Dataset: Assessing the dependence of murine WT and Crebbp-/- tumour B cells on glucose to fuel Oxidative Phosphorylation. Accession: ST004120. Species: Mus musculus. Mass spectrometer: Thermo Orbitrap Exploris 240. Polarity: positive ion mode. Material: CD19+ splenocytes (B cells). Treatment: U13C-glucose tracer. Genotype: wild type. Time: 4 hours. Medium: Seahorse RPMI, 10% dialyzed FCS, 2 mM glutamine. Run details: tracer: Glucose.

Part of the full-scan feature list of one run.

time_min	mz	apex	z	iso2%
14.93	438.859	4.3e4	-	-
14.93	570.809	4.0e4	-	-
14.95	378.880	1.0e5	-	-
14.97	212.104	6.6e4	-	-
14.98	582.273	2.6e5	-	-
14.98	484.844	4.3e4	-	-
15.00	100.078	4.8e4	-	-
15.07	168.939	8.3e4	-	-
15.09	583.277	6.7e4	-	-
15.10	128.949	3.0e5	-	-
15.10	128.959	7.0e4	-	-
15.10	301.648	5.5e4	-	-
15.10	667.794	4.2e4	-	-
15.14	812.306	1.3e5	2	-
15.14	72.759	1.1e5	-	-
15.14	79.648	1.0e5	-	-
15.14	226.992	8.9e4	-	-
15.15	128.950	6.1e5	-	-
15.15	161.107	3.1e5	-	-
15.15	601.848	3.0e5	-	-
15.15	128.947	1.6e5	-	-
15.15	464.857	1.6e5	-	-
15.15	559.856	1.3e5	-	-
15.15	826.740	1.3e5	-	-
15.15	122.058	1.1e5	-	-
15.15	728.323	1.1e5	2	-
15.15	687.802	9.2e4	-	-
15.15	234.905	9.1e4	-	-
15.15	699.797	8.2e4	-	-
15.15	292.876	7.6e4	-	-
15.15	605.793	7.4e4	-	-
15.15	644.341	7.2e4	-	-
15.15	126.055	5.9e4	-	-
15.15	678.771	5.5e4	-	-
15.15	84.964	4.2e4	-	-
15.17	822.795	9.6e5	1	5
15.17	769.812	6.6e5	1	-
15.17	842.804	6.0e5	1	-
15.17	727.821	5.7e5	1	-
15.17	592.805	4.8e5	-	-
15.17	442.901	4.6e5	-	-
15.17	398.885	3.7e5	-	-
15.17	705.839	3.2e5	-	-
15.17	168.941	2.6e5	-	-
15.17	612.839	2.3e5	-	-
15.17	420.867	2.1e5	-	-
15.17	665.821	1.9e5	-	-
15.17	801.314	1.7e5	-	-
15.17	759.323	1.6e5	2	-
15.17	770.314	1.5e5	2	-
15.17	698.768	1.3e5	-	-
15.17	700.798	8.7e4	-	-
15.17	603.820	8.2e4	-	-
15.17	271.188	7.9e4	-	-
15.17	209.973	7.5e4	-	-
15.17	625.789	7.1e4	-	-
15.17	739.314	7.0e4	-	-
15.17	678.816	6.7e4	-	-
15.17	855.768	6.4e4	-	-
15.17	79.725	5.3e4	-	-
15.17	708.314	4.7e4	-	-
15.18	212.936	8.3e5	-	-
15.18	636.793	7.6e5	1	-
15.18	314.903	6.8e5	-	-
15.18	758.821	6.5e5	1	-
15.18	212.033	6.0e5	1	6
15.18	685.830	5.1e5	1	-
15.18	853.795	4.9e5	1	-
15.18	696.821	4.3e5	-	-
15.18	643.839	4.2e5	-	-
15.18	895.786	3.1e5	1	-
15.18	831.813	2.8e5	-	-
15.18	663.848	2.6e5	-	-
15.18	623.829	2.1e5	-	-
15.18	717.332	1.6e5	-	-
15.18	621.857	1.5e5	-	-
15.18	70.317	1.5e5	-	-
15.18	885.297	1.5e5	-	-
15.18	590.857	1.5e5	-	-
15.18	128.974	1.4e5	-	-
15.18	581.838	1.3e5	-	-
15.18	79.648	1.2e5	-	-
15.18	550.838	1.2e5	-	-
15.18	528.856	1.0e5	-	-
15.18	378.879	1.0e5	-	-
15.18	790.323	1.0e5	-	-
15.18	823.297	9.1e4	2	-
15.18	561.829	8.8e4	-	-
15.18	128.933	8.6e4	-	-
15.18	675.341	8.5e4	2	-
15.18	579.865	8.4e4	-	-
15.18	88.979	8.3e4	-	-
15.18	206.943	8.3e4	-	-
15.18	250.949	8.0e4	-	-
15.18	697.323	7.5e4	-	-
15.18	740.785	6.9e4	-	-
15.18	783.780	6.9e4	-	-
15.18	292.921	6.7e4	-	-
15.18	886.768	5.7e4	-	-
15.18	684.203	5.3e4	-	-
